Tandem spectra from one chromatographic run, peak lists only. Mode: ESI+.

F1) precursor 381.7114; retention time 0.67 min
strong (>30%): 136.0754 215.1403
medium (5-30%): 84.0451 84.0793 91.0529 129.1014 137.0810 147.0426 181.0967 239.1489 240.1333 249.1587 257.1660 291.1722 337.1849 343.2269 373.2020 381.7102

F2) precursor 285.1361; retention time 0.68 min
strong (>30%): 110.0717 285.1361
medium (5-30%): 86.0974 120.0820 143.1176 166.0607 212.1175 257.1375
weak (<5%): 82.0515 84.0797 93.0461 116.0653 130.0685 158.0909 224.1226 240.1285 258.1404 268.1118

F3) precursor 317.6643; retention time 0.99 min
strong (>30%): 120.0793 177.1003
medium (5-30%): 86.0959 102.0575 112.0876 122.0770 129.1014 130.0443 155.0841 166.0992 171.0820 182.0788 185.1121 191.1183 224.1416 254.1849 286.1472 291.0851

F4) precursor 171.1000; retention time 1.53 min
strong (>30%): 171.0995
medium (5-30%): 84.9583 86.0957 98.0550 99.0413 99.0667 119.0110 127.9491 131.0674 143.1057 150.0170 153.1453

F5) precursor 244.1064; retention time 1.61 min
strong (>30%): 130.0649
medium (5-30%): 84.0868 84.9604 86.0944 113.0717 113.0923 129.0464 129.1168 131.0509 142.0896 154.0813 155.0821 160.0772 172.1086 181.1007 197.0926 210.1229 225.1576

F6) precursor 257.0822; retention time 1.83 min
strong (>30%): 257.0845
medium (5-30%): 84.0437 110.0637 116.0711 120.0825 129.0809 129.1013 141.0575 144.0766 169.0901 186.1225 197.1328 202.1117 212.1365 217.1408 224.1249 227.1385 239.0941

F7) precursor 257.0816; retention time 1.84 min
strong (>30%): 86.0966 257.0822
medium (5-30%): 84.0793 84.9591 104.0106 114.0347 116.0677 120.0819 129.1005 130.0847 134.9430 138.0939 142.1454 143.0821 157.1043 176.1188 208.1494 210.1239

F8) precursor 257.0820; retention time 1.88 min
strong (>30%): 257.0826
medium (5-30%): 84.0760 101.0750 115.0892 116.0693 118.0864 129.1008 130.0621 167.0750 175.0285 183.0908 186.1637 190.1355 194.0617 197.1278 217.0371 224.1766 231.1728

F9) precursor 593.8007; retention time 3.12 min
strong (>30%): 230.1129
medium (5-30%): 155.0807 174.0930 183.1501 213.0660 217.1337 229.1574 231.1154 245.1245 266.1306 273.1590 294.1243 301.1557 302.1613 337.2231 365.2170 399.2031 545.2758

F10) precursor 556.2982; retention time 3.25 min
strong (>30%): 245.1149
medium (5-30%): 84.0419 86.0980 110.0697 120.0824 154.1211 158.1036 187.1087 195.1179 209.0925 209.1670 217.1325 246.1146 253.1948 257.1732 342.1826 455.2746 534.0117

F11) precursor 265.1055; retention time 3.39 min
strong (>30%): 265.1067
medium (5-30%): 129.0930 149.1073 154.0430 181.0903 219.0900 219.1524 223.1192 224.1210 232.1225 233.1305 234.1318 244.1263 258.8956 260.9767

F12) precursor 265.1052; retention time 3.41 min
strong (>30%): 224.1259 233.1296 265.1050
medium (5-30%): 95.0849 187.1091 200.1113 215.1214 218.1259 226.1206 242.1400
weak (<5%): 79.0596 163.0974 166.0602 177.0011 196.0896 205.1086 223.1162 254.1455

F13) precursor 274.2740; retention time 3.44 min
strong (>30%): 274.2765
medium (5-30%): 85.0981 142.9968 172.9645 181.0955 212.9126 214.0986 227.1486 233.1259 256.2660

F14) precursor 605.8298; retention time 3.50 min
strong (>30%): 227.1013 344.1815 583.3259
medium (5-30%): 86.0933 101.0698 120.0820 158.1008 209.1673 217.1318 228.1097 237.1568 257.1691 285.1634 342.1826 345.1880 410.2367 455.2690 584.3268

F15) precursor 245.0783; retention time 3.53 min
strong (>30%): 245.0801
medium (5-30%): 84.9587 120.0800 131.0028 221.1059 224.1208
weak (<5%): 113.0547 120.0592 148.0783 153.0636 154.0659 174.0331 178.0717 196.0755 197.0910 207.0261 217.0466 223.0969

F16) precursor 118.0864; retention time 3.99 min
strong (>30%): 118.0882
medium (5-30%): 116.0219

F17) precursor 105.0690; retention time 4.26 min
strong (>30%): 105.0691
medium (5-30%): 79.0525 95.0495 103.0503

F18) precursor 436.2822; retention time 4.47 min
strong (>30%): 264.2673 282.2797 418.2619 436.2856
medium (5-30%): 83.0870 197.9906 198.0470 233.0800 234.0864 239.1541 251.1225 251.1653 265.2654 268.0966 362.2423 391.1518 399.0239 419.2854

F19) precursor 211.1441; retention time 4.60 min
strong (>30%): 211.1418
medium (5-30%): 86.0957 87.1001 88.9078 98.0617 114.0932 137.0944 139.1303 151.0857 154.0703 174.9240 183.1526 186.9808
weak (<5%): 99.0819 126.1256 155.1462 165.0989 168.9291

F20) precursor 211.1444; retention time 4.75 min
strong (>30%): 211.1463
medium (5-30%): 81.0654 83.0845 86.0952 98.0548 98.0694 116.9835 131.9359 164.0679 168.1344 170.0180 171.9988 183.1449 189.0219
weak (<5%): 138.1304 185.1645

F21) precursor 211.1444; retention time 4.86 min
strong (>30%): 211.1463
medium (5-30%): 86.0949 98.0517 114.0920 125.9888
weak (<5%): 86.0760 87.1007 98.0228 120.0808 138.1286 152.1329

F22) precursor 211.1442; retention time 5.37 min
strong (>30%): 211.1454
medium (5-30%): 86.0963 98.0610 154.0655 166.1273 190.0570
weak (<5%): 74.9285 97.0619 99.0895 110.0534 138.1286 182.9079 183.1519 194.1156

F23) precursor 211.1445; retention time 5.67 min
strong (>30%): 86.0946 211.1463
medium (5-30%): 96.0787 98.0665 133.9730 134.0718 140.1374 154.0728 155.0822 167.1160 169.0760 183.1360 184.0940 189.9963

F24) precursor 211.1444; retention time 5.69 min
strong (>30%): 211.1454
medium (5-30%): 86.0982 88.9517 98.0599 114.0804 130.9998 168.1024 178.0581 183.1480 194.1201 195.1284 201.0349
weak (<5%): 207.0963

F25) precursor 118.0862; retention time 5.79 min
strong (>30%): 118.0861
medium (5-30%): 78.9723

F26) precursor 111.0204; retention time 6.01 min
strong (>30%): 88.0047 97.0103 106.0145
medium (5-30%): 77.9979 78.9991 82.9975 87.0004 89.0020 89.0232 93.0033 96.0121 101.0092 105.0130 107.0097

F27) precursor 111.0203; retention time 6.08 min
strong (>30%): 97.0088
medium (5-30%): 78.9981 87.0063 88.0047 92.0471 95.0575 96.0098 100.0144 106.0183 111.0209

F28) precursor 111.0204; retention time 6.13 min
strong (>30%): 88.0033 97.0092
medium (5-30%): 77.9990 78.9984 79.0159 87.0052 89.0015 93.9439 100.0072 106.0152

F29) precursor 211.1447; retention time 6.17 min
strong (>30%): 211.1461
medium (5-30%): 84.9616 86.0968 98.0590 127.0869 138.1285 143.9899 152.1443 154.0778 168.9738 183.1457 192.0620
weak (<5%): 135.0932

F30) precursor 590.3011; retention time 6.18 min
strong (>30%): 311.2969
medium (5-30%): 312.2993 510.3505 511.3476 590.3029
weak (<5%): 95.0852 145.0969 148.0600 164.1331 185.0192 237.0532 282.2829 311.1899 324.0330 379.9846 453.3328 512.3408 563.1881

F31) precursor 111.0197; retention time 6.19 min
strong (>30%): 88.0033 88.9994 97.0087
medium (5-30%): 77.9985 78.9964 87.0025 93.0023 96.0081 96.9941 97.9978 106.0182 111.0201

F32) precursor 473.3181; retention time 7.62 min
strong (>30%): 249.0677 361.1949 417.2566 473.3167
medium (5-30%): 147.1144 250.0655 305.1217 306.1358 362.1962 418.2435 419.2724
weak (<5%): 91.0532 134.1062 155.0241 173.0352 233.1534 386.9994 416.9104

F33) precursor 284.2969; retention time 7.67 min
strong (>30%): 284.2951
medium (5-30%): 83.0815 97.0997 144.0106 192.8741 204.0492
weak (<5%): 84.0792 98.0958 195.1693 215.8915 221.8706 226.1736 230.8774 232.8680 233.9066 241.8798 256.9128 281.8986

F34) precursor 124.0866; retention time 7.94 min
strong (>30%): 124.0866
medium (5-30%): 83.0598

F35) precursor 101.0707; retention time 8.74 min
strong (>30%): 101.0701
medium (5-30%): 89.0022

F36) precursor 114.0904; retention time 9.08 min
strong (>30%): 114.0905
medium (5-30%): 81.9940 96.0779

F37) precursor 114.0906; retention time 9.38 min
strong (>30%): 114.0915
medium (5-30%): 79.0507 86.0585 96.0830 99.0050 100.0065 109.0125

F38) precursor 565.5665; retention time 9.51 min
strong (>30%): 282.2803 299.3056 310.3112 327.3380 565.5693
medium (5-30%): 281.2966 283.2828 300.3078 309.3259 311.3162 328.3409
weak (<5%): 81.0697 90.9764 134.9958 176.1383 312.3150 494.3408 562.3038

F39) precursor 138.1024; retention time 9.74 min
strong (>30%): 138.0994
medium (5-30%): 96.0829 98.0615 121.0768

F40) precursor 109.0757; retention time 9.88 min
strong (>30%): 109.0760
medium (5-30%): 97.0076

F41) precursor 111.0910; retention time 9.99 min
strong (>30%): 111.0900
weak (<5%): 82.0162 83.0599 97.9999

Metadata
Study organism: Homo sapiens
Mass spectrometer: maXis
Extract: SPE, 100% methanol elution
Material: culture supernatant
Strain: Fusobacterium nucleatum subsp. animalis F0419
Medium: brain heart infusion broth
Method: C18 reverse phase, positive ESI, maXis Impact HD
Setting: anaerobic
Project: HMP cultures full set
